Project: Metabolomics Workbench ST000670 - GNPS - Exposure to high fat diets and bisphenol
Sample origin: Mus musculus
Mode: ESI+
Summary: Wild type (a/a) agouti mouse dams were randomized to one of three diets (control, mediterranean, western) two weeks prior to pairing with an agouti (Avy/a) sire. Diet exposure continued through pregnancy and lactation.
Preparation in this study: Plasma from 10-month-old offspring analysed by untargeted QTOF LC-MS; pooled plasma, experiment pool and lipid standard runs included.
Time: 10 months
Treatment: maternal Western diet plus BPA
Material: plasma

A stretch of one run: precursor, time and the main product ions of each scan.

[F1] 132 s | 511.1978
- top [>60%]: 511.1984
- high [25-60%]: 377.0918
- mid [5-25%]: 321.0296 433.1555 455.1353 489.2153
- low [<5%]: 147.0199 165.0299 184.0722 185.0763

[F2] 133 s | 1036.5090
- top [>60%]: 531.2743
- high [25-60%]: 548.3005 553.2546 804.5991 1036.5094
- mid [5-25%]: 397.1990 546.3536 547.3544 548.3571 591.3567

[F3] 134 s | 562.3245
- top [>60%]: 562.3284
- high [25-60%]: 341.3062 487.2797
- mid [5-25%]: 146.9816 503.2537 546.3537
- low [<5%]: 162.9556 285.2777

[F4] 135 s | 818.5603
- top [>60%]: 716.5530 818.5605
- mid [5-25%]: 503.3066 617.1813 677.4769

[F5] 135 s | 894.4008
- top [>60%]: 656.1712 894.4017
- mid [5-25%]: 638.1594 716.5538 818.5585
- low [<5%]: 521.1400 594.1692

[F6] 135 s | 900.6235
- top [>60%]: 546.3544
- high [25-60%]: 656.1691 894.3990
- mid [5-25%]: 487.2797
- low [<5%]: 521.1404 594.1696 840.5388 900.6302

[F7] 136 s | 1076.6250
- top [>60%]: 546.3542
- high [25-60%]: 1069.7191 1076.6211
- mid [5-25%]: 487.2802

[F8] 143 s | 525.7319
- top [>60%]: 184.0732 507.3634
- high [25-60%]: 185.0762
- mid [5-25%]: 104.1079 105.1111 125.0000 342.3087 523.6976
- low [<5%]: 86.0980 448.2899

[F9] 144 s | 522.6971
- top [>60%]: 184.0719
- mid [5-25%]: 104.1074 124.9972 339.2951 504.3436 506.3560 506.3734
- low [<5%]: 185.0641 445.2604

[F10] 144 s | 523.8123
- top [>60%]: 184.0733 506.3602
- high [25-60%]: 104.1080
- mid [5-25%]: 86.0980 125.0002 258.1101 341.3058 447.2870

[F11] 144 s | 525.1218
- top [>60%]: 184.0737
- high [25-60%]: 185.0766 507.3653
- mid [5-25%]: 104.1080 105.1110 125.0004 342.3092 506.3621
- low [<5%]: 86.0979 341.3061

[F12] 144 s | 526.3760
- top [>60%]: 526.3774
- high [25-60%]: 184.0740
- mid [5-25%]: 104.1084 185.0768 186.0782 508.3678
- low [<5%]: 105.1112 125.0004 507.3637 524.6960

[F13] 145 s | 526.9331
- top [>60%]: 184.0737
- high [25-60%]: 185.0768 186.0780 508.3657
- mid [5-25%]: 104.1074 105.1101 124.9995 343.3129 509.3695
- low [<5%]: 449.2944

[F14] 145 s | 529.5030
- top [>60%]: 526.3754
- high [25-60%]: 527.3808
- mid [5-25%]: 184.0732 185.0765 186.0779 508.3655
- low [<5%]: 509.3680

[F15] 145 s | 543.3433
- top [>60%]: 540.4466 543.3450
- high [25-60%]: 327.2016 506.3604
- mid [5-25%]: 104.1075 341.3052 477.2284 506.2911 513.8114 523.4221

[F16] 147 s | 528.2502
- top [>60%]: 184.0728 186.0779 509.3720
- high [25-60%]: 185.0762 510.3719
- mid [5-25%]: 104.1066 125.0002 187.0802 524.3688 525.3742

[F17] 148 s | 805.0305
- top [>60%]: 805.0291
- mid [5-25%]: 543.3452
- low [<5%]: 104.1074 506.3616 513.8114 524.3697 528.3820 538.3821 562.3209 686.3076

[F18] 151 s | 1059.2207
- top [>60%]: 1059.2240
- mid [5-25%]: 524.3698 1047.7319 1048.7388
- low [<5%]: 506.3602 525.3753 546.3528 547.3564 1049.7450 1055.8169

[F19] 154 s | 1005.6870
- top [>60%]: 524.3713
- high [25-60%]: 1005.6883
- mid [5-25%]: 550.3869
- low [<5%]: 184.0732

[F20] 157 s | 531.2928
- top [>60%]: 119.0860
- mid [5-25%]: 133.0645 263.1283 307.1188 397.2018 411.1805
- low [<5%]: 235.1480 243.1012 454.3922

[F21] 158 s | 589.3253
- top [>60%]: 531.2732 589.3257
- high [25-60%]: 576.3323
- mid [5-25%]: 59.0623 263.1262 397.2004
- low [<5%]: 119.0870 307.1200 411.1783

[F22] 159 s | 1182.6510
- top [>60%]: 546.3528
- high [25-60%]: 581.2424 1182.6497
- mid [5-25%]: 337.0240 393.0862 525.1789 637.3043
- low [<5%]: 469.1163 487.2783

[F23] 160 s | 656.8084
- top [>60%]: 639.3130
- high [25-60%]: 583.2507 637.3065
- mid [5-25%]: 527.1873 531.2742 581.2428 582.2452 640.3156
- low [<5%]: 584.2529 654.3326

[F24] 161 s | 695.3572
- top [>60%]: 695.3596
- mid [5-25%]: 59.0628 581.2434 637.3049 682.3626
- low [<5%]: 525.1824 580.5381 638.3111 693.1336

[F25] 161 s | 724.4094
- top [>60%]: 724.4108
- mid [5-25%]: 88.1136 695.3577
- low [<5%]: 88.0763 637.3075 722.0914

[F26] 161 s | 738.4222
- top [>60%]: 738.4238
- high [25-60%]: 724.4111
- mid [5-25%]: 102.1283 581.2436 637.3055
- low [<5%]: 102.0918 525.1819 659.2863

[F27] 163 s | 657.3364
- top [>60%]: 640.3148
- high [25-60%]: 584.2518
- mid [5-25%]: 581.2429 583.2489 637.3044 638.3080 639.3119 657.3401
- low [<5%]: 528.1886 582.2458

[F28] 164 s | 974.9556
- top [>60%]: 637.3049 659.2861
- mid [5-25%]: 581.2415 638.3080 639.3099 654.3300 657.3109 664.4185 974.9603
- low [<5%]: 660.2900

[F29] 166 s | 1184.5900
- top [>60%]: 531.2748
- high [25-60%]: 637.3058 1184.6005
- mid [5-25%]: 525.1799 548.3001 581.2433 654.3323
- low [<5%]: 397.2011

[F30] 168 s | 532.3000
- top [>60%]: 119.0860
- high [25-60%]: 120.0891
- mid [5-25%]: 133.0648 134.0684 263.1279 264.1318 397.2018 398.2045 412.1852 508.3774

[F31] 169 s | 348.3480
- top [>60%]: 339.2911
- high [25-60%]: 313.2754 348.3482
- mid [5-25%]: 107.0754 239.2392 331.2819 339.2217 339.2555
- low [<5%]: 57.0692 237.0619

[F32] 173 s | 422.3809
- top [>60%]: 379.2821
- high [25-60%]: 319.2841
- mid [5-25%]: 151.0965 405.3568 422.3843

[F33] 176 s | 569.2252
- top [>60%]: 538.3870 569.2305
- mid [5-25%]: 184.0733 520.3751

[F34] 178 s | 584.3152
- top [>60%]: 539.2533 584.3123
- high [25-60%]: 159.0798
- mid [5-25%]: 175.0159 231.0777 466.3281 483.1916
- low [<5%]: 253.1211 294.3137

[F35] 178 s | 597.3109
- top [>60%]: 597.3072
- high [25-60%]: 539.2530 584.3111
- mid [5-25%]: 59.0624
- low [<5%]: 159.0792 231.0779 455.1323 483.1926 537.2806 584.4760

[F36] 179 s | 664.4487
- top [>60%]: 664.4540
- high [25-60%]: 184.0728 597.3076
- mid [5-25%]: 597.4493
- low [<5%]: 455.1365 537.2864 584.3100 597.3445 597.3927 619.1837

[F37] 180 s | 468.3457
- top [>60%]: 468.3448
- high [25-60%]: 425.3015
- mid [5-25%]: 283.1754 450.3349 451.3678
- low [<5%]: 62.0653 133.0853 327.3340 407.2922 433.3809

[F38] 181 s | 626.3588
- top [>60%]: 626.3593
- high [25-60%]: 539.3898
- mid [5-25%]: 88.1124 539.2542
- low [<5%]: 184.0717 432.3939 506.2882 521.3794 538.3871 609.3973

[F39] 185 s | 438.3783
- top [>60%]: 383.3318
- mid [5-25%]: 133.0863 239.1487 284.2945 359.2460 367.2861 383.2446 403.3344 421.3632 438.3814

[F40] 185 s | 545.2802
- top [>60%]: 531.2753
- high [25-60%]: 435.1699
- mid [5-25%]: 119.0850 229.0020 263.1277 397.2006 411.1789 545.2766
- low [<5%]: 307.1183 496.3451

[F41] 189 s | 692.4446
- top [>60%]: 692.4496
- high [25-60%]: 184.0726 618.1828 678.4679
- mid [5-25%]: 617.1794 632.1704
- low [<5%]: 627.5342 632.4822 669.5861 678.2316

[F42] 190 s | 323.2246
- top [>60%]: 323.2239
- high [25-60%]: 56.9669
- mid [5-25%]: 71.9531 175.0629 239.0840 267.1735 306.2791
- low [<5%]: 84.0857 271.1515 281.1542

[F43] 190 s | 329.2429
- top [>60%]: 329.2420
- high [25-60%]: 327.2881
- mid [5-25%]: 327.0770
- low [<5%]: 153.0676 233.0359 270.1392

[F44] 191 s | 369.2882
- top [>60%]: 327.2891 369.2874
- high [25-60%]: 345.2992
- mid [5-25%]: 253.2513
- low [<5%]: 271.2621 351.3089 362.3311

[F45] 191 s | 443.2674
- top [>60%]: 341.2360 359.2457 443.2681
- high [25-60%]: 149.0228 327.2212 345.2311 369.2881
- mid [5-25%]: 323.2261 383.2475 391.2839

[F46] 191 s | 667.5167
- top [>60%]: 219.1741 667.5188
- high [25-60%]: 597.4012
- mid [5-25%]: 327.2199 341.2347 345.2310 359.2458 607.4980
- low [<5%]: 383.2467 580.3749

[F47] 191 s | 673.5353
- top [>60%]: 329.2425 667.5176
- high [25-60%]: 673.5333
- mid [5-25%]: 327.2188 341.2385 345.2304 359.2477 367.2820 597.4033 607.4993

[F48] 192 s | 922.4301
- top [>60%]: 656.1699 922.4322
- high [25-60%]: 367.2824
- mid [5-25%]: 638.1586
- low [<5%]: 521.1372 594.1694 651.5380 711.5739

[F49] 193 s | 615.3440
- top [>60%]: 602.3563
- high [25-60%]: 615.3412
- mid [5-25%]: 515.3082 574.3833
- low [<5%]: 219.1727 384.1915

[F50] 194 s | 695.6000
- top [>60%]: 351.3080
- high [25-60%]: 695.5993
- mid [5-25%]: 602.3527 615.3441 629.4043 629.4739
- low [<5%]: 615.4592 616.1738

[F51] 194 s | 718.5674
- top [>60%]: 351.3077 718.5613
- mid [5-25%]: 629.3981 695.3491 695.5964
- low [<5%]: 350.3042 602.3594 615.3358 695.4185 695.4734

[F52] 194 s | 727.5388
- top [>60%]: 667.5178 719.5597
- mid [5-25%]: 327.2195 383.2512 443.2677 607.4951 718.5645 727.5397
- low [<5%]: 341.2352 345.2317

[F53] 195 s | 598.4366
- top [>60%]: 219.1751 220.1782
- mid [5-25%]: 367.2822 581.3768

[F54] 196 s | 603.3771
- top [>60%]: 219.1747 220.1779 598.4031
- mid [5-25%]: 166.0228 384.1913 385.1912 581.3804
- low [<5%]: 203.1439

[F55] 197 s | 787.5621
- top [>60%]: 443.2677 603.3575 787.5563
- high [25-60%]: 727.5399
- mid [5-25%]: 184.0738 327.2216 345.2315 401.2577 653.5001 667.5178

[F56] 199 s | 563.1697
- top [>60%]: 563.1712
- mid [5-25%]: 117.0098 356.2950 533.1633
- low [<5%]: 341.2356 401.2542 417.1607 443.2704 503.2000 546.2908

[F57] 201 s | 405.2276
- top [>60%]: 327.2931 405.2288
- high [25-60%]: 341.2361 345.1855
- mid [5-25%]: 199.0263 253.2585 328.0863 345.2964 359.2480 364.2187

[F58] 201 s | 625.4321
- top [>60%]: 219.1743 625.4344
- high [25-60%]: 597.4009
- low [<5%]: 580.3753

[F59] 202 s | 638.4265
- top [>60%]: 625.4316 638.4265
- mid [5-25%]: 59.0626 353.1909 354.1913 581.2743 582.2395 582.2824 597.4042
- low [<5%]: 623.4329

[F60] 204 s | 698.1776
- top [>60%]: 656.1683
- high [25-60%]: 574.3835 638.3079 698.1810
- mid [5-25%]: 515.3109 521.1409 594.1637
- low [<5%]: 552.4019 612.1808 626.1527

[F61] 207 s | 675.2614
- top [>60%]: 616.1761
- high [25-60%]: 675.2599
- mid [5-25%]: 557.1616 615.1829 617.1805

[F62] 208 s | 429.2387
- top [>60%]: 425.3221
- high [25-60%]: 413.2655
- mid [5-25%]: 383.3266 429.2395
- low [<5%]: 423.9792

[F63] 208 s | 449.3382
- top [>60%]: 59.0621 425.3243
- high [25-60%]: 449.3373
- mid [5-25%]: 413.2613 429.2428
- low [<5%]: 429.2260 429.3123

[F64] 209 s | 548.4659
- top [>60%]: 478.3876 531.2737
- high [25-60%]: 119.0844 251.1990 279.2310 531.4384 548.4667
- mid [5-25%]: 133.0629 397.2043 425.3229

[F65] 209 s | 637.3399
- top [>60%]: 531.2704
- high [25-60%]: 279.2300 548.4617 581.2787
- mid [5-25%]: 251.1974 353.1908 449.3444 531.4297 531.4441 581.2447

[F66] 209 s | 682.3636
- top [>60%]: 637.3135 682.3613
- high [25-60%]: 659.2910
- mid [5-25%]: 581.2693 654.3260 659.3245 677.3005
- low [<5%]: 353.1870 654.3576 665.3401

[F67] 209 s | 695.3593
- top [>60%]: 682.3622 695.3564
- high [25-60%]: 637.3093 637.3398
- mid [5-25%]: 59.0623 580.5345 654.3315 659.3013
- low [<5%]: 531.2666 581.2722

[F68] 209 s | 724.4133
- top [>60%]: 695.3575
- high [25-60%]: 682.3630
- mid [5-25%]: 88.1119 637.3350 659.2842 659.3273 677.2904
- low [<5%]: 580.5279 581.2750 637.2860

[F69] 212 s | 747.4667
- top [>60%]: 565.2465 618.3168
- high [25-60%]: 506.1912 509.1867 562.2565 674.3845 747.4668
- mid [5-25%]: 177.0901 436.3394 730.4399

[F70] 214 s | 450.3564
- top [>60%]: 149.0236
- high [25-60%]: 59.0623
- mid [5-25%]: 60.0832 167.0343 391.2844
- low [<5%]: 60.0654 279.1596

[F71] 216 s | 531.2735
- top [>60%]: 531.2739
- high [25-60%]: 119.0853 496.3398
- mid [5-25%]: 133.0640 184.0720 397.1997 411.1845
- low [<5%]: 263.1296 307.1154 492.3557

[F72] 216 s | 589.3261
- top [>60%]: 531.2734 589.3268
- high [25-60%]: 59.0619 576.3304
- mid [5-25%]: 355.2498 397.1981 411.1823 559.4774
- low [<5%]: 133.0622 558.4199

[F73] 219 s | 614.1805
- top [>60%]: 614.1782
- mid [5-25%]: 490.3937 555.1702
- low [<5%]: 119.0847 371.2381 490.2497 490.2830 490.3348 496.1562 569.3261

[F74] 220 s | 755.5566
- top [>60%]: 480.2762
- high [25-60%]: 462.2653 498.2885 614.1797 738.5317 755.5571
- mid [5-25%]: 126.0221 337.2517 355.2616 365.1336

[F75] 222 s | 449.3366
- top [>60%]: 59.0628 423.3459
- high [25-60%]: 449.3373

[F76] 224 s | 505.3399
- top [>60%]: 413.2661
- high [25-60%]: 505.3390
- mid [5-25%]: 59.0628 301.1438 341.2390 359.2440 401.2244 457.2909 457.3466
- low [<5%]: 401.3411

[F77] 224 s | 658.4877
- top [>60%]: 658.4864
- high [25-60%]: 177.0902
- mid [5-25%]: 413.2667 505.3379
- low [<5%]: 133.0649 457.2838 457.3498 459.2516 617.1763 656.3930

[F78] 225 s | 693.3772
- top [>60%]: 658.4871 693.3762
- high [25-60%]: 658.3096
- mid [5-25%]: 59.0625 177.0904 413.2679 617.1760 633.1705
- low [<5%]: 459.2535 505.3238

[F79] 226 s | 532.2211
- top [>60%]: 381.2982 417.1577 532.2218
- mid [5-25%]: 147.0191 165.0305 361.0965
- low [<5%]: 119.0882 229.0007 305.0353 335.1763

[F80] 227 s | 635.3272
- top [>60%]: 635.3248
- high [25-60%]: 579.2626
- mid [5-25%]: 219.1750 417.1588 467.1407 523.2009 532.2196 618.1783
- low [<5%]: 163.1112 361.0935

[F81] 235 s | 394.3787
- top [>60%]: 59.0624 358.3078
- high [25-60%]: 394.3782
- mid [5-25%]: 149.0232 150.0262 151.0286 195.1226 341.0909 377.3293
- low [<5%]: 152.0306

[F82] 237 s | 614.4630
- top [>60%]: 564.4378 614.4595
- high [25-60%]: 177.0905
- mid [5-25%]: 415.2364
- low [<5%]: 133.0653 496.3397 496.3741 555.1672 596.4271

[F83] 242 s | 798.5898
- top [>60%]: 391.2838
- mid [5-25%]: 149.0229 167.0333 279.1579 798.5796
- low [<5%]: 435.1678

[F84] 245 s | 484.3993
- top [>60%]: 478.3891
- mid [5-25%]: 478.3532
- low [<5%]: 455.3483 467.3167

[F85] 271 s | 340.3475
- top [>60%]: 338.3416 340.3488
- mid [5-25%]: 303.3045 305.3111 321.3147 323.3203
- low [<5%]: 135.1161 268.2646 296.3310

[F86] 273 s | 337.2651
- top [>60%]: 55.0581
- high [25-60%]: 69.0758 191.1804 236.1370 254.2472

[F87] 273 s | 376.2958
- top [>60%]: 338.3412
- mid [5-25%]: 303.3045 321.3147 376.2971
- low [<5%]: 135.1166 296.3275

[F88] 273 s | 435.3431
- top [>60%]: 338.3426
- high [25-60%]: 435.3471
- mid [5-25%]: 153.0551 303.3051 321.3141 323.2212 337.2397 379.2870 394.2996 417.3222

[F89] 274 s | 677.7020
- top [>60%]: 339.3469
- high [25-60%]: 338.3431 340.3500
- mid [5-25%]: 321.3156 322.3201 673.5285
- low [<5%]: 184.0733 304.3089 323.3226 576.4672

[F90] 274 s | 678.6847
- top [>60%]: 339.3457 340.3492
- high [25-60%]: 338.3421 678.6844
- mid [5-25%]: 304.3081 305.3114 321.3138 322.3187 323.3214 341.3526

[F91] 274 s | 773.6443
- top [>60%]: 413.2667
- high [25-60%]: 436.3099 773.6431
- mid [5-25%]: 344.3519 681.6827 750.5999
- low [<5%]: 184.0731 454.3177

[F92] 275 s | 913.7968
- top [>60%]: 576.4648
- high [25-60%]: 352.2520 413.2686 436.3110 773.6437 913.7985
- mid [5-25%]: 394.3008 558.4517 750.5973 773.5511

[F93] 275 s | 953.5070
- top [>60%]: 616.1772
- high [25-60%]: 953.5099
- mid [5-25%]: 576.4647
- low [<5%]: 352.2502 913.7985

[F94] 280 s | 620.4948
- top [>60%]: 620.4906
- high [25-60%]: 352.2512 602.4797 605.3141
- mid [5-25%]: 334.2415 509.1851 584.4712
- low [<5%]: 124.0061 565.2455 603.4821

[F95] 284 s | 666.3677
- top [>60%]: 621.3088 666.3658
- mid [5-25%]: 509.1843 565.2460 643.2898

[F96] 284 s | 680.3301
- top [>60%]: 621.3075
- high [25-60%]: 59.0630
- mid [5-25%]: 509.1855 565.2466 622.3098
- low [<5%]: 60.0829 335.1776 453.1237

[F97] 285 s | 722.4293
- top [>60%]: 621.3092 722.4260
- mid [5-25%]: 102.1290 509.1845 708.4127
- low [<5%]: 565.2462

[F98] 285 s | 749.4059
- top [>60%]: 621.3068 722.4242
- mid [5-25%]: 129.1020 509.1837 565.2460 749.4014
- low [<5%]: 87.0560 433.1517 643.2904

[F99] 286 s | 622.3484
- top [>60%]: 510.1886 566.2507
- high [25-60%]: 454.1265 509.1849
- mid [5-25%]: 223.0524 279.1152 280.1180 336.1808 453.1222 565.2465

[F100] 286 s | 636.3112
- top [>60%]: 510.1880 622.3127
- high [25-60%]: 223.0516 453.1223 454.1255 509.1831
- mid [5-25%]: 224.0556 279.1140 280.1173 566.2488

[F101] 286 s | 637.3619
- top [>60%]: 621.3090
- mid [5-25%]: 509.1842 565.2461
- low [<5%]: 335.1769 453.1211

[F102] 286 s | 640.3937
- top [>60%]: 623.3137
- high [25-60%]: 511.1910 567.2534
- mid [5-25%]: 455.1287 510.1881 566.2507 622.3126
- low [<5%]: 336.1809 454.1262 509.1846

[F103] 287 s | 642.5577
- top [>60%]: 625.3210
- high [25-60%]: 511.1902 623.3145
- mid [5-25%]: 454.1252 455.1277 510.1855 512.1929 513.1967 567.2510 569.2590

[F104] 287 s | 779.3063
- top [>60%]: 719.2769
- high [25-60%]: 643.2896 737.2874
- mid [5-25%]: 625.3204 779.3124

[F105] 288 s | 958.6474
- top [>60%]: 621.3090 842.5867
- high [25-60%]: 958.6426
- mid [5-25%]: 184.0728 338.3414 509.1857 565.2465
- low [<5%]: 742.5004 824.5779

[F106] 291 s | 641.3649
- top [>60%]: 624.3194
- mid [5-25%]: 511.1902 512.1931 568.2554
- low [<5%]: 567.2535 623.3156

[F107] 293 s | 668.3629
- top [>60%]: 623.3168
- mid [5-25%]: 511.1906 567.2540 622.3141 645.3290
- low [<5%]: 510.1885 627.3180

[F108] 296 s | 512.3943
- top [>60%]: 435.3470 512.4009
- high [25-60%]: 375.3262 407.3515
- mid [5-25%]: 327.2014 389.3415 391.3571 417.3371 449.3624 495.3689

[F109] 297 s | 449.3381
- top [>60%]: 59.0625 413.2686
- high [25-60%]: 149.0239 391.2868 436.3423 449.3385
- mid [5-25%]: 167.0324 279.1576 391.3123 419.3153

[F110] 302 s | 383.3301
- top [>60%]: 354.3736
- high [25-60%]: 383.3305
- mid [5-25%]: 284.2947

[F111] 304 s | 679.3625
- top [>60%]: 679.3635
- high [25-60%]: 621.3105 643.2902
- mid [5-25%]: 59.0622 509.1867 565.2457
- low [<5%]: 616.1876 619.1829 638.3392 643.4404

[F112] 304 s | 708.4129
- top [>60%]: 679.3621 708.4136
- high [25-60%]: 88.1136 643.2917
- mid [5-25%]: 621.3104
- low [<5%]: 509.1851 565.2488 616.1871

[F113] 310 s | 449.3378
- top [>60%]: 59.0625
- high [25-60%]: 149.0233 391.2823 436.3421 449.3391
- mid [5-25%]: 167.0325 279.1617 413.2673
- low [<5%]: 58.8889 419.1613

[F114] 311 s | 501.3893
- top [>60%]: 461.3981 501.3887
- high [25-60%]: 429.3717
- mid [5-25%]: 149.0958 177.0920 219.1426 391.2829 413.2661 449.3246 483.3854

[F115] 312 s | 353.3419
- top [>60%]: 69.0732
- high [25-60%]: 285.2772
- mid [5-25%]: 84.0819 127.0867 293.1637

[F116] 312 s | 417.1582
- top [>60%]: 383.3300
- high [25-60%]: 417.1593
- mid [5-25%]: 147.1159 229.0033 279.1165 335.1893 353.3609 361.0951 383.2195
- low [<5%]: 223.0524

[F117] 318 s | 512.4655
- top [>60%]: 149.0235
- high [25-60%]: 512.4659
- mid [5-25%]: 167.0345 391.2855
- low [<5%]: 279.1590 352.3575

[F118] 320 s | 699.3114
- top [>60%]: 299.0614 355.0708
- high [25-60%]: 223.0636 297.0844 373.0822 612.1679 657.1705 682.4027
- mid [5-25%]: 225.0412 595.1304
